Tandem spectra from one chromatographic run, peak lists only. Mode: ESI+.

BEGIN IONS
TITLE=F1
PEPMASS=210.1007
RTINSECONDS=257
117.033 100
149.060 37
145.029 36
89.037 29
91.057 20
177.059 19
115.003 19
150.066 13
134.036 13
153.020 12
155.027 11
105.036 11
173.044 11
163.033 11
106.044 10
162.035 10
144.060 10
78.047 10
END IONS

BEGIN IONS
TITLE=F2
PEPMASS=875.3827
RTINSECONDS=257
875.380 100
873.365 11
130.087 6
229.122 6
195.063 6
452.135 6
163.072 5
167.070 5
177.055 5
263.139 5
207.062 5
294.156 5
459.295 5
201.126 5
447.268 5
455.234 5
409.226 5
478.188 5
END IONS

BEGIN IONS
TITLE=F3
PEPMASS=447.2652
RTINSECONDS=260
375.235 100
376.236 20
137.049 10
253.191 9
124.076 8
351.183 8
140.107 7
445.252 7
149.134 7
136.061 7
317.193 7
375.308 6
159.114 6
209.130 5
147.115 5
351.212 5
287.157 5
107.086 4
END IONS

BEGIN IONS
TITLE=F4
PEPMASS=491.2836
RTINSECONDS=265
491.283 100
419.261 84
420.264 15
351.184 10
209.131 8
421.270 6
351.225 5
149.094 5
370.198 4
369.193 4
489.318 3
107.049 3
208.058 3
341.074 3
133.099 3
189.134 3
86.098 3
274.183 3
END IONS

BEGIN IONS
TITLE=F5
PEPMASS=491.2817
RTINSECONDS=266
491.282 100
419.262 85
420.265 22
209.132 6
489.317 6
351.183 6
369.195 4
149.097 3
177.053 3
352.187 3
133.102 3
126.020 3
421.271 3
213.161 3
189.128 3
333.174 3
147.112 3
199.146 2
END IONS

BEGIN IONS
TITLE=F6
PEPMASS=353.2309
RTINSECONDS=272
353.229 100
351.213 16
107.085 11
91.055 10
105.070 9
223.127 8
180.099 7
149.095 6
195.094 6
337.078 6
95.051 6
162.063 6
173.137 6
205.054 6
214.045 6
219.160 6
213.113 6
294.244 6
END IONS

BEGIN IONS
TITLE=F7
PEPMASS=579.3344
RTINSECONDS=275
579.335 100
507.315 41
508.318 16
577.328 6
148.004 6
497.283 5
521.335 4
265.079 4
559.303 4
211.151 4
177.056 4
186.077 4
227.142 3
243.090 3
509.329 3
229.075 3
332.140 3
526.297 3
END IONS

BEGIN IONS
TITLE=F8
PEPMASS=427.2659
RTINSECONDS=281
427.265 100
165.086 6
107.048 5
353.248 5
425.241 5
107.085 5
259.068 4
211.148 4
303.139 4
328.241 4
215.181 4
271.078 4
269.195 4
157.104 4
371.210 4
371.256 3
109.104 3
181.122 3
END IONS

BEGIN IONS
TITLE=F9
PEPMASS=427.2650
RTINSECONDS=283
427.265 100
227.178 33
147.116 27
425.253 20
371.262 18
169.099 16
171.120 16
201.125 14
253.197 14
353.246 13
135.081 13
226.162 13
313.141 13
209.046 13
107.048 13
261.184 12
325.107 12
300.209 12
END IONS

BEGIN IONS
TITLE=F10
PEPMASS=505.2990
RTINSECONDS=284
505.298 100
433.277 91
434.281 21
435.281 8
503.332 7
355.264 6
502.315 4
121.100 3
135.115 3
263.138 3
265.161 3
112.088 2
151.080 2
356.273 2
157.102 2
189.168 2
143.086 2
277.180 2
END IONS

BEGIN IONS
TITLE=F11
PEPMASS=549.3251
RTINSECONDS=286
549.324 100
477.303 58
547.353 24
478.306 10
107.086 3
413.306 3
171.117 2
478.363 2
111.078 2
531.319 2
121.101 2
479.311 2
272.132 2
448.237 2
459.271 2
293.204 2
511.340 2
277.148 2
END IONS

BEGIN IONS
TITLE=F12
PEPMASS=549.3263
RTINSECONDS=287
549.325 100
477.303 60
547.378 23
478.307 12
546.344 4
177.052 4
120.083 4
430.303 4
121.100 4
161.134 3
533.344 3
145.030 3
156.074 3
137.064 3
119.086 2
492.313 2
149.058 2
191.075 2
END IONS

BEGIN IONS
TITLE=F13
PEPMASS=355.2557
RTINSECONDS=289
355.251 100
145.099 37
91.056 36
353.230 32
159.118 31
213.164 30
93.069 28
147.117 25
175.149 23
173.133 22
185.141 21
107.086 18
105.071 18
135.118 17
269.104 17
131.086 16
260.100 16
161.135 14
END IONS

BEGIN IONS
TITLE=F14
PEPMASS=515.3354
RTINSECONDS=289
515.335 100
458.310 12
513.321 12
440.299 10
447.255 7
497.327 7
459.308 7
431.271 6
449.272 6
84.079 6
413.249 6
209.117 5
157.102 5
306.177 5
201.067 5
156.081 5
171.113 5
177.057 5
END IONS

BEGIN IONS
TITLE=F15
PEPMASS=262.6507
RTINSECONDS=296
223.119 100
232.121 90
214.114 75
205.105 75
155.082 45
196.101 40
93.072 39
164.087 36
145.104 36
159.123 35
182.099 35
194.098 34
169.106 34
222.111 34
183.120 34
203.104 33
217.079 32
239.181 30
END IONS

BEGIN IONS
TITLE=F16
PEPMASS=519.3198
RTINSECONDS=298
519.320 100
447.299 73
448.302 17
449.303 4
215.123 4
517.352 3
197.128 2
227.158 2
328.205 2
169.135 2
188.071 2
389.261 1
516.341 1
447.239 1
310.186 1
243.114 1
121.103 1
142.942 1
END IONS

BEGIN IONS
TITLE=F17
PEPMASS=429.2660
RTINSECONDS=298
429.265 100
85.032 14
151.112 13
133.104 12
427.254 12
249.187 11
211.151 9
135.114 9
159.121 8
185.133 8
175.110 8
161.132 7
147.120 7
121.070 7
145.107 7
333.211 6
139.078 6
120.081 6
END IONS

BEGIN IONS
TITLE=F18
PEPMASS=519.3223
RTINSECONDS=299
519.322 100
447.300 82
448.303 20
449.307 4
517.357 2
389.258 2
331.215 1
215.121 1
227.158 1
200.147 1
328.207 1
END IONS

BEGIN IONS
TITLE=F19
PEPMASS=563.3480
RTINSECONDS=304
563.347 100
491.326 45
492.327 15
561.341 4
493.339 3
433.287 2
497.338 2
499.338 2
217.080 2
515.240 2
422.204 2
545.348 2
126.094 2
163.153 2
419.290 2
133.102 2
561.402 2
215.188 2
END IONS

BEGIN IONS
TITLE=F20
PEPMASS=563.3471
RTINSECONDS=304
563.346 100
491.325 62
492.327 13
561.340 7
493.327 4
161.133 3
561.401 3
109.101 3
120.084 3
184.072 3
206.123 3
195.149 2
367.180 2
264.109 2
525.322 2
231.052 2
434.290 2
223.125 2
END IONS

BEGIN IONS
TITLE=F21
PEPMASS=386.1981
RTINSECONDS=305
386.197 100
353.250 28
161.133 20
145.105 19
237.166 18
209.136 17
213.165 17
105.072 17
371.262 16
147.119 16
199.151 15
211.142 15
135.117 15
369.241 15
119.087 15
143.087 14
169.099 14
235.150 14
END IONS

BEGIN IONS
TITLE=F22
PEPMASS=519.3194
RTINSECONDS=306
519.319 100
447.297 93
517.354 44
448.300 20
445.279 6
516.339 5
449.304 3
385.222 3
389.253 3
446.284 3
450.307 3
180.071 2
353.205 2
185.098 2
317.183 2
96.045 2
196.134 2
273.196 2
END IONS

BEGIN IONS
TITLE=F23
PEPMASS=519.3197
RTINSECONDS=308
519.318 100
447.296 79
448.298 26
517.353 18
517.312 8
516.339 5
449.303 5
445.280 4
159.121 3
337.253 3
293.208 3
335.186 2
107.085 2
355.263 2
147.117 2
173.136 2
463.349 2
125.093 2
END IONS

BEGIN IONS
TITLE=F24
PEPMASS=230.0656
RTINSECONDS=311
230.066 100
189.038 79
128.063 66
215.042 57
161.043 44
145.066 37
171.028 26
129.066 25
162.043 22
155.051 16
180.082 13
216.044 12
146.071 10
146.022 10
156.057 10
168.079 10
214.037 9
217.030 9
END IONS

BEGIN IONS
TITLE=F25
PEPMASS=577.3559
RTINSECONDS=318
577.357 100
505.337 56
289.193 14
506.339 11
176.109 6
263.140 5
317.186 5
245.167 5
116.072 5
120.080 4
169.134 3
290.193 3
188.145 3
507.347 3
142.940 2
273.161 2
160.116 2
575.310 2
END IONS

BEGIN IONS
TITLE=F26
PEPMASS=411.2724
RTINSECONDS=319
411.271 100
107.086 12
253.193 11
109.100 11
275.183 10
213.163 10
351.188 9
133.100 8
137.100 7
395.293 7
249.163 7
161.131 7
331.222 6
95.083 6
255.211 6
173.140 6
135.077 6
211.154 6
END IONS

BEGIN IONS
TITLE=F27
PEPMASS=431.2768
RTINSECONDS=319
431.277 100
159.119 28
429.259 28
133.099 22
145.102 20
135.119 20
413.310 19
325.249 17
395.295 16
185.135 15
85.028 15
109.100 14
121.104 13
137.049 13
197.136 13
199.145 13
361.256 13
173.132 13
END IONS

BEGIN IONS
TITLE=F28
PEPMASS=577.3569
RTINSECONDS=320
577.356 100
505.335 56
506.339 13
507.342 4
289.190 2
455.317 1
142.939 1
389.253 1
317.185 1
176.107 1
188.145 1
END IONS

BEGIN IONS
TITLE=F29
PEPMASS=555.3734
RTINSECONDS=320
455.313 100
131.070 81
277.089 37
456.320 31
103.075 25
120.080 22
166.087 19
105.072 16
159.119 13
95.085 11
473.311 10
132.073 10
454.292 10
307.197 10
414.248 10
523.354 9
186.055 9
419.275 9
END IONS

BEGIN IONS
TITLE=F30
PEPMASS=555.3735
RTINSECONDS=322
131.071 100
455.313 77
277.089 54
513.356 39
103.077 28
456.317 19
213.165 18
275.080 18
166.087 17
120.080 17
503.291 16
201.169 16
132.075 15
181.064 14
142.941 14
293.036 14
297.170 14
535.239 14
END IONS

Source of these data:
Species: Mus musculus
Acquired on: maXis
Run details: time: day after treatment: d12; treatment stage: Post-treatment; method: C18 reverse phase, positive ESI LC-MS/MS; material: feces; treatment: drinking water only (control)
Accession: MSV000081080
